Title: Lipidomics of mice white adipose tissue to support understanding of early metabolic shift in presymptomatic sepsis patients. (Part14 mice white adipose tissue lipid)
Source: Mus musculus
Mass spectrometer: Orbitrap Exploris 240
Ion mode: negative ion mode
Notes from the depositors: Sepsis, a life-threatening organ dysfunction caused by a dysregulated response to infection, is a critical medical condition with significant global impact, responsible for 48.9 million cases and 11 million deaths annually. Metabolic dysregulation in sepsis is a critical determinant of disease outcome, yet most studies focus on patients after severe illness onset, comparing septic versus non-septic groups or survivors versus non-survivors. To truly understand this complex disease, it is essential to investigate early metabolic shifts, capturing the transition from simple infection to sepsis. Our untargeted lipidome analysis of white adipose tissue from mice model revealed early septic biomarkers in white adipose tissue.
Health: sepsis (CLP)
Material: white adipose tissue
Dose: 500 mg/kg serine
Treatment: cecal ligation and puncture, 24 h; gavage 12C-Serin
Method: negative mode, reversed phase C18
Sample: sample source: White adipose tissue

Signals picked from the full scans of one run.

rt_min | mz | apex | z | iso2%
12.65 | 1059.156 | 3.6e5 | - | -
12.65 | 1106.138 | 1.5e5 | 1 | -
12.65 | 1141.143 | 1.5e5 | - | -
12.65 | 1067.125 | 1.3e5 | - | -
12.65 | 1152.024 | 1.2e5 | - | -
12.66 | 1025.161 | 3.8e5 | 1 | 106
12.66 | 1042.136 | 1.7e5 | 1 | -
12.66 | 1009.234 | 1.5e5 | - | -
12.66 | 1096.107 | 1.3e5 | 1 | 64
12.68 | 855.659 | 5.0e5 | 1 | 20
12.68 | 1069.203 | 1.5e5 | - | -
12.68 | 1160.054 | 1.4e5 | 1 | -
12.68 | 1029.156 | 1.3e5 | 1 | -
12.68 | 727.547 | 1.3e5 | 1 | -
12.69 | 1060.162 | 2.2e5 | 1 | -
12.69 | 1070.205 | 1.7e5 | 1 | -
12.69 | 1104.138 | 1.4e5 | - | -
12.70 | 1058.154 | 7.5e5 | - | -
12.70 | 1162.053 | 2.0e5 | 1 | 54
12.70 | 1007.234 | 1.7e5 | 1 | -
12.70 | 1139.152 | 1.7e5 | 1 | -
12.71 | 834.613 | 2.1e5 | - | -
12.75 | 1053.170 | 1.4e5 | - | -
12.76 | 1070.092 | 1.3e5 | - | -
12.77 | 1072.093 | 1.8e5 | 1 | -
12.78 | 341.049 | 2.4e5 | - | -
12.78 | 1052.171 | 1.5e5 | - | -
12.78 | 900.594 | 1.5e5 | 1 | -
12.80 | 1062.064 | 3.1e5 | 1 | 53
12.80 | 829.643 | 2.7e5 | 1 | -
12.80 | 1060.066 | 2.0e5 | 1 | -
12.80 | 1071.094 | 1.2e5 | - | -
12.80 | 1051.176 | 1.2e5 | - | -
12.87 | 1090.060 | 8.2e5 | 1 | -
12.87 | 1085.170 | 1.9e5 | - | -
12.90 | 1014.199 | 8.5e5 | - | -
12.93 | 1016.197 | 2.7e5 | 1 | 18
12.99 | 754.338 | 1.0e6 | - | -
12.99 | 753.344 | 4.8e5 | - | -
12.99 | 756.336 | 3.6e5 | - | -
